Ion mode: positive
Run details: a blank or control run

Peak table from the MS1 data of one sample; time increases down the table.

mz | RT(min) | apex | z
207.1590 | 1.77 | 9.0e4 | -
192.1382 | 1.77 | 8.6e4 | -
255.2063 | 1.77 | 8.5e4 | -
249.1693 | 1.77 | 8.3e4 | -
137.0961 | 1.77 | 7.8e4 | -
221.1382 | 1.77 | 7.7e4 | -
238.1646 | 1.77 | 7.4e4 | -
121.1013 | 1.77 | 7.2e4 | -
167.1065 | 1.77 | 6.2e4 | -
125.0962 | 1.77 | 5.7e4 | -
118.0654 | 1.77 | 5.6e4 | -
97.0652 | 1.77 | 5.6e4 | -
111.0808 | 1.77 | 5.4e4 | -
334.1854 | 1.77 | 5.3e4 | -
181.1222 | 1.77 | 4.9e4 | -
612.1813 | 1.77 | 4.6e4 | 1
123.1170 | 1.77 | 4.6e4 | -
260.1489 | 1.77 | 4.6e4 | -
246.1700 | 1.77 | 4.4e4 | -
139.1117 | 1.77 | 4.1e4 | -
290.1958 | 1.77 | 4.0e4 | -
113.0600 | 1.77 | 3.9e4 | -
171.1017 | 1.77 | 3.9e4 | -
141.0910 | 1.77 | 3.8e4 | -
304.1751 | 1.77 | 3.8e4 | -
165.0909 | 1.77 | 3.6e4 | -
119.0858 | 1.77 | 3.5e4 | -
197.1171 | 1.77 | 3.4e4 | -
256.2630 | 1.77 | 3.2e4 | -
117.0912 | 1.77 | 3.1e4 | -
227.1275 | 1.77 | 2.9e4 | -
183.1379 | 1.77 | 2.9e4 | -
95.0859 | 1.77 | 2.9e4 | -
151.1117 | 1.77 | 2.8e4 | -
239.1278 | 1.77 | 2.8e4 | -
248.1490 | 1.77 | 2.7e4 | -
231.1588 | 1.77 | 2.6e4 | -
216.1593 | 1.77 | 2.6e4 | -
237.1484 | 1.77 | 2.5e4 | -
348.2012 | 1.77 | 2.1e4 | -
202.1436 | 1.77 | 2.0e4 | -
115.0756 | 1.81 | 6.7e4 | -
139.0753 | 1.81 | 6.2e4 | -
153.0909 | 1.81 | 5.8e4 | -
180.1593 | 1.81 | 4.9e4 | -
224.1854 | 1.81 | 4.8e4 | -
262.1645 | 1.81 | 4.1e4 | -
180.1018 | 1.81 | 3.9e4 | -
109.0651 | 1.81 | 3.6e4 | -
179.1065 | 1.81 | 3.6e4 | -
364.2325 | 1.81 | 2.8e4 | -
209.1171 | 1.81 | 2.2e4 | -
151.0753 | 1.81 | 1.6e4 | -
213.1596 | 1.81 | 1.5e4 | -
103.0757 | 1.84 | 7.5e4 | -
155.1066 | 1.84 | 6.3e4 | -
191.1277 | 1.84 | 5.7e4 | -
336.2012 | 1.84 | 5.1e4 | -
278.1594 | 1.84 | 4.6e4 | -
99.0445 | 1.84 | 4.4e4 | -
854.2474 | 1.84 | 3.9e4 | -
105.1107 | 1.84 | 3.8e4 | -
276.1802 | 1.84 | 2.8e4 | -
292.1753 | 1.84 | 2.5e4 | -
169.1223 | 1.84 | 2.5e4 | -
157.0859 | 1.84 | 2.5e4 | -
212.0845 | 1.84 | 2.2e4 | -
388.2534 | 1.87 | 6.7e4 | -
183.1015 | 1.87 | 6.6e4 | -
432.2796 | 1.87 | 3.1e4 | -
214.1434 | 1.87 | 2.5e4 | -
160.1331 | 1.87 | 1.8e4 | -
344.2273 | 1.91 | 9.1e4 | -
210.1698 | 1.91 | 6.6e4 | -
230.2475 | 1.91 | 2.5e4 | -
208.0207 | 1.91 | 2.5e4 | -
183.1936 | 1.91 | 1.5e4 | -
230.1397 | 1.94 | 9.2e4 | -
167.1178 | 1.94 | 7.5e4 | -
185.1172 | 1.94 | 3.3e4 | -
143.1065 | 1.94 | 3.2e4 | -
212.1642 | 1.94 | 2.8e4 | -
128.0647 | 1.94 | 2.5e4 | -
274.2735 | 1.94 | 2.0e4 | -
218.1384 | 1.94 | 1.9e4 | -
158.0963 | 1.94 | 1.5e4 | -
125.0598 | 1.98 | 6.9e4 | -
187.1439 | 1.98 | 5.5e4 | -
206.1397 | 1.98 | 5.1e4 | -
201.1232 | 1.98 | 4.0e4 | -
185.1283 | 1.98 | 2.5e4 | -
133.0859 | 1.98 | 2.3e4 | -
145.0970 | 1.98 | 2.1e4 | -
124.0524 | 1.98 | 1.8e4 | -
153.0769 | 1.98 | 1.4e4 | -
186.1124 | 2.01 | 6.5e4 | -
228.1228 | 2.01 | 5.9e4 | -
187.1076 | 2.01 | 5.4e4 | -
160.0967 | 2.01 | 5.4e4 | -
118.0819 | 2.01 | 4.0e4 | -
190.1073 | 2.01 | 3.9e4 | -
158.0811 | 2.01 | 3.4e4 | -
313.1754 | 2.01 | 3.1e4 | -
227.1388 | 2.01 | 2.7e4 | -
229.1180 | 2.01 | 2.5e4 | -
118.0907 | 2.01 | 2.5e4 | -
102.0746 | 2.01 | 2.3e4 | -
331.9881 | 2.01 | 2.1e4 | -
186.9524 | 2.01 | 2.0e4 | -
198.1124 | 2.01 | 1.9e4 | -
140.0704 | 2.01 | 1.8e4 | -
235.0802 | 2.01 | 1.7e4 | -
149.1284 | 2.01 | 1.6e4 | -
194.1175 | 2.04 | 8.9e4 | -
136.0869 | 2.04 | 8.6e4 | -
152.0705 | 2.04 | 8.0e4 | -
423.1821 | 2.04 | 7.1e4 | -
185.6266 | 2.04 | 6.2e4 | -
133.1335 | 2.04 | 4.7e4 | -
250.0505 | 2.04 | 4.1e4 | -
340.1643 | 2.04 | 3.8e4 | -
156.1019 | 2.04 | 3.6e4 | -
130.0612 | 2.04 | 3.4e4 | -
184.1082 | 2.04 | 2.0e4 | -
114.0552 | 2.04 | 1.9e4 | -
154.0722 | 2.04 | 1.9e4 | -
154.0974 | 2.04 | 1.6e4 | -
245.1130 | 2.04 | 1.4e4 | -
122.0602 | 2.04 | 1.3e4 | -
231.1336 | 2.07 | 6.0e4 | -
194.0845 | 2.07 | 5.9e4 | -
118.0908 | 2.07 | 4.2e4 | -
174.1124 | 2.07 | 3.3e4 | -
166.0643 | 2.07 | 2.6e4 | -
98.0716 | 2.07 | 2.5e4 | -
129.1386 | 2.07 | 2.2e4 | -
142.0974 | 2.07 | 2.1e4 | -
225.1230 | 2.07 | 1.7e4 | -
162.1123 | 2.07 | 1.7e4 | -
183.0512 | 2.07 | 1.4e4 | -
213.1231 | 2.11 | 8.9e4 | -
924.2686 | 2.11 | 8.4e4 | 1
118.0820 | 2.11 | 3.6e4 | -
124.0395 | 2.11 | 2.2e4 | -
93.0654 | 2.11 | 2.2e4 | -
170.1593 | 2.11 | 2.1e4 | -
195.0876 | 2.11 | 2.0e4 | -
168.1131 | 2.11 | 1.9e4 | -
198.2089 | 2.14 | 8.2e4 | -
684.2018 | 2.14 | 4.6e4 | 1
216.1228 | 2.14 | 3.0e4 | -
118.0828 | 2.14 | 3.0e4 | -
150.1124 | 2.14 | 2.9e4 | -
100.0509 | 2.14 | 1.9e4 | -
91.0546 | 2.14 | 1.7e4 | -
149.0233 | 2.14 | 1.5e4 | -
161.0920 | 2.14 | 1.4e4 | -
190.1436 | 2.14 | 1.3e4 | -
445.1641 | 2.17 | 2.4e4 | -
155.0475 | 2.17 | 2.1e4 | -
125.0822 | 2.17 | 2.0e4 | -
107.0607 | 2.17 | 1.7e4 | -
98.0604 | 2.17 | 1.6e4 | -
154.0609 | 2.17 | 1.4e4 | -
116.0820 | 2.17 | 1.3e4 | -
222.0524 | 2.20 | 7.8e4 | -
226.0837 | 2.20 | 2.6e4 | -
85.0846 | 2.20 | 2.6e4 | -
225.0867 | 2.20 | 1.9e4 | -
85.0765 | 2.20 | 1.5e4 | -
211.1075 | 2.20 | 1.3e4 | -
402.1163 | 2.23 | 3.0e4 | -
73.0403 | 2.23 | 2.4e4 | -
183.0174 | 2.23 | 1.7e4 | -
198.7106 | 2.23 | 1.5e4 | -
213.1122 | 2.23 | 1.0e4 | -
155.0562 | 2.27 | 2.9e4 | -
128.0648 | 2.27 | 1.8e4 | -
150.1277 | 2.27 | 1.6e4 | -
101.1158 | 2.27 | 1.3e4 | -
647.4579 | 2.30 | 4.2e4 | 1
169.0971 | 2.30 | 3.5e4 | -
998.2864 | 2.30 | 2.2e4 | 1
153.0765 | 2.30 | 1.5e4 | -
158.0963 | 2.30 | 1.3e4 | -
194.1287 | 2.30 | 1.2e4 | -
229.1987 | 2.30 | 1.1e4 | -
212.1070 | 2.33 | 2.4e4 | -
146.1175 | 2.37 | 4.2e4 | -
119.0835 | 2.37 | 3.3e4 | -
118.0914 | 2.37 | 3.2e4 | -
144.0807 | 2.37 | 1.2e4 | -
231.0621 | 2.40 | 1.9e4 | -
163.1227 | 2.40 | 1.1e4 | -
786.5985 | 2.40 | 1.1e4 | -
680.4789 | 2.43 | 2.6e4 | -
202.1436 | 2.43 | 1.6e4 | -
282.2787 | 2.46 | 6.8e4 | -
167.0814 | 2.46 | 2.4e4 | -
758.2201 | 2.46 | 1.7e4 | -
253.0938 | 2.46 | 1.5e4 | -
131.0564 | 2.46 | 1.5e4 | -
170.0923 | 2.46 | 1.2e4 | -
216.9790 | 2.46 | 1.0e4 | -
200.9680 | 2.50 | 2.1e4 | -
164.9705 | 2.50 | 1.6e4 | -
149.1171 | 2.50 | 1.2e4 | -
240.1435 | 2.50 | 1.2e4 | -
269.2105 | 2.50 | 9.8e3 | -
118.0818 | 2.53 | 2.7e4 | -
136.0504 | 2.53 | 1.6e4 | -
359.1356 | 2.53 | 1.3e4 | -
152.0997 | 2.53 | 1.2e4 | -
89.0602 | 2.53 | 1.2e4 | -
125.0380 | 2.53 | 8.8e3 | -
140.0705 | 2.56 | 1.7e4 | -
230.1748 | 2.56 | 1.7e4 | -
162.0759 | 2.56 | 1.6e4 | -
171.9845 | 2.56 | 1.5e4 | -
115.0755 | 2.56 | 1.2e4 | -
202.1072 | 2.59 | 2.6e4 | -
142.0498 | 2.59 | 1.4e4 | -
251.0673 | 2.59 | 1.3e4 | -
94.0625 | 2.59 | 1.3e4 | -
296.2579 | 2.59 | 1.2e4 | -
199.1692 | 2.59 | 1.1e4 | -
150.0773 | 2.59 | 1.1e4 | -
371.0283 | 2.59 | 1.1e4 | -
269.1070 | 2.62 | 2.4e4 | -
182.1175 | 2.62 | 1.6e4 | -
313.0785 | 2.62 | 1.0e4 | -
102.0666 | 2.66 | 7.9e4 | -
250.9873 | 2.66 | 1.7e4 | -
238.1799 | 2.66 | 1.5e4 | -
87.0924 | 2.66 | 1.3e4 | -
137.0589 | 2.69 | 1.8e4 | -
159.1127 | 2.69 | 1.8e4 | -
130.0742 | 2.73 | 2.1e4 | -
401.2470 | 2.73 | 1.5e4 | -
267.1586 | 2.73 | 1.4e4 | -
127.1118 | 2.73 | 1.4e4 | -
231.1238 | 2.76 | 2.2e4 | -
126.0775 | 2.76 | 1.5e4 | -
70.0658 | 2.76 | 1.3e4 | -
194.1287 | 2.76 | 1.0e4 | -
239.1275 | 2.76 | 8.8e3 | -
225.1343 | 2.80 | 1.9e4 | -
246.1333 | 2.80 | 1.5e4 | -
174.1488 | 2.80 | 1.4e4 | -
286.1644 | 2.80 | 1.3e4 | -
734.5672 | 2.80 | 1.2e4 | -
248.1634 | 2.80 | 9.2e3 | -
245.0971 | 2.83 | 1.8e4 | -
228.0706 | 2.83 | 1.6e4 | -
300.1800 | 2.83 | 1.5e4 | -
304.1749 | 2.83 | 1.3e4 | -
151.9747 | 2.83 | 1.2e4 | -
261.1591 | 2.83 | 1.1e4 | -
207.1239 | 2.86 | 5.5e4 | -
216.0989 | 2.86 | 1.8e4 | -
149.0233 | 2.86 | 1.7e4 | -
173.1282 | 2.86 | 1.4e4 | -
186.1600 | 2.86 | 1.3e4 | -
211.1327 | 2.86 | 1.2e4 | -
98.0604 | 2.86 | 1.2e4 | -
212.1277 | 2.86 | 1.2e4 | -
218.1384 | 2.86 | 1.1e4 | -
79.0297 | 2.89 | 5.7e4 | -
121.0397 | 2.89 | 3.1e4 | -
203.0813 | 2.89 | 1.8e4 | -
164.0918 | 2.89 | 1.4e4 | -
235.0801 | 2.89 | 1.4e4 | -
209.1027 | 2.89 | 1.3e4 | -
216.9790 | 2.89 | 1.2e4 | -
242.2839 | 2.89 | 1.2e4 | -
139.0501 | 2.92 | 4.8e4 | -
108.0685 | 2.92 | 3.8e4 | -
148.0868 | 2.92 | 2.1e4 | -
231.1588 | 2.92 | 1.5e4 | -
181.1221 | 2.92 | 1.5e4 | -
124.0522 | 2.92 | 1.5e4 | -
165.0674 | 2.92 | 1.4e4 | -
197.1282 | 2.92 | 1.4e4 | -
199.1692 | 2.92 | 1.2e4 | -
149.1284 | 2.92 | 1.2e4 | -
118.1228 | 2.95 | 6.5e4 | -
120.0558 | 2.95 | 5.5e4 | -
118.0820 | 2.95 | 3.3e4 | -
171.0763 | 2.95 | 1.4e4 | -
128.0455 | 2.95 | 1.3e4 | -
110.0352 | 2.98 | 2.5e4 | -
229.1989 | 2.98 | 2.0e4 | -
156.0408 | 2.98 | 1.6e4 | -
218.1021 | 2.98 | 1.5e4 | -
158.1368 | 2.98 | 1.1e4 | -
125.0380 | 2.98 | 7.9e3 | -
85.0765 | 3.02 | 2.1e4 | -
101.1158 | 3.02 | 1.4e4 | -
119.0856 | 3.02 | 1.3e4 | -
212.0841 | 3.05 | 2.8e4 | -
708.5101 | 3.05 | 1.9e4 | -
284.2942 | 3.05 | 1.8e4 | -
230.1748 | 3.05 | 1.4e4 | -
99.0808 | 3.05 | 1.3e4 | -
179.1065 | 3.05 | 1.2e4 | -
103.0506 | 3.05 | 1.2e4 | -
194.1287 | 3.05 | 1.1e4 | -
227.1752 | 3.05 | 1.0e4 | -
180.1382 | 3.05 | 1.0e4 | -
167.0927 | 3.08 | 2.4e4 | -
139.0695 | 3.08 | 2.2e4 | -
125.0962 | 3.08 | 1.7e4 | -
182.1175 | 3.08 | 1.3e4 | -
119.0605 | 3.08 | 1.3e4 | -
259.1047 | 3.08 | 1.3e4 | -
265.1769 | 3.08 | 9.6e3 | -
83.0582 | 3.12 | 3.5e4 | -
194.0051 | 3.12 | 2.0e4 | -
185.6267 | 3.12 | 1.8e4 | -
155.0474 | 3.12 | 1.7e4 | -
139.1117 | 3.12 | 1.1e4 | -
225.0867 | 3.15 | 2.0e4 | -
195.1377 | 3.15 | 1.6e4 | -
227.2114 | 3.15 | 1.4e4 | -
302.1957 | 3.15 | 1.3e4 | -
98.0604 | 3.15 | 1.2e4 | -
183.0513 | 3.15 | 1.2e4 | -
167.9858 | 3.15 | 1.1e4 | -
212.0864 | 3.19 | 2.0e4 | -
183.1936 | 3.19 | 1.9e4 | -
162.0760 | 3.19 | 1.6e4 | -
332.2062 | 3.19 | 1.5e4 | -
133.1010 | 3.19 | 1.5e4 | -
150.0774 | 3.19 | 1.4e4 | -
127.0948 | 3.19 | 1.3e4 | -
122.0602 | 3.19 | 1.1e4 | -
211.0103 | 3.22 | 2.2e4 | -
663.4524 | 3.22 | 1.8e4 | -
283.2820 | 3.22 | 1.5e4 | -
94.0625 | 3.22 | 1.5e4 | -
213.1122 | 3.22 | 1.4e4 | -
114.0938 | 3.22 | 1.1e4 | -
168.0655 | 3.25 | 1.1e4 | -
119.0924 | 3.25 | 9.3e3 | -
83.0634 | 3.28 | 3.0e4 | -
186.9523 | 3.28 | 1.4e4 | -
177.0619 | 3.28 | 9.9e3 | -
184.1080 | 3.31 | 1.6e4 | -
185.1171 | 3.31 | 1.2e4 | -
82.0423 | 3.31 | 1.0e4 | -
330.2632 | 3.31 | 1.0e4 | -
164.0916 | 3.34 | 1.6e4 | -
256.1540 | 3.34 | 1.5e4 | -
140.0704 | 3.34 | 1.5e4 | -
141.0909 | 3.34 | 1.3e4 | -
316.1751 | 3.34 | 1.3e4 | -
144.0807 | 3.34 | 1.1e4 | -
155.0701 | 3.34 | 1.0e4 | -
231.1588 | 3.34 | 9.3e3 | -
197.1647 | 3.41 | 1.1e4 | -
135.1168 | 3.41 | 1.1e4 | -
401.2470 | 3.44 | 1.4e4 | -
116.0820 | 3.44 | 9.7e3 | -
150.1124 | 3.48 | 2.8e4 | -
137.0589 | 3.48 | 1.4e4 | -
142.1168 | 3.48 | 1.4e4 | -
76.0399 | 3.48 | 1.2e4 | -
225.1229 | 3.48 | 1.2e4 | -
359.1354 | 3.48 | 1.0e4 | -
272.1852 | 3.48 | 9.2e3 | -
338.3411 | 3.51 | 5.1e4 | 1
213.1595 | 3.51 | 2.1e4 | -
253.0940 | 3.51 | 1.8e4 | -
158.0963 | 3.51 | 1.5e4 | -
227.1273 | 3.51 | 1.5e4 | -
151.9748 | 3.51 | 1.3e4 | -
118.0501 | 3.51 | 1.1e4 | -
274.2736 | 3.55 | 1.6e4 | -
196.1079 | 3.55 | 1.5e4 | -
403.1003 | 3.55 | 1.3e4 | -
734.5678 | 3.55 | 1.0e4 | -
169.1698 | 3.58 | 3.5e4 | -
173.1647 | 3.58 | 2.2e4 | -
216.1228 | 3.58 | 1.7e4 | -
198.1124 | 3.58 | 1.6e4 | -
190.0499 | 3.58 | 1.1e4 | -
173.0668 | 3.58 | 1.0e4 | -
82.9999 | 3.58 | 8.6e3 | -
206.1398 | 3.61 | 2.2e4 | -
99.0921 | 3.61 | 1.6e4 | -
153.0769 | 3.61 | 1.4e4 | -
221.0865 | 3.61 | 1.3e4 | -
166.1167 | 3.61 | 1.2e4 | -
227.1751 | 3.61 | 1.1e4 | -
218.1383 | 3.61 | 1.0e4 | -
186.1600 | 3.61 | 9.9e3 | -
256.2015 | 3.64 | 2.7e4 | -
185.0920 | 3.64 | 2.3e4 | -
154.0974 | 3.64 | 1.9e4 | -
246.1334 | 3.64 | 1.5e4 | -
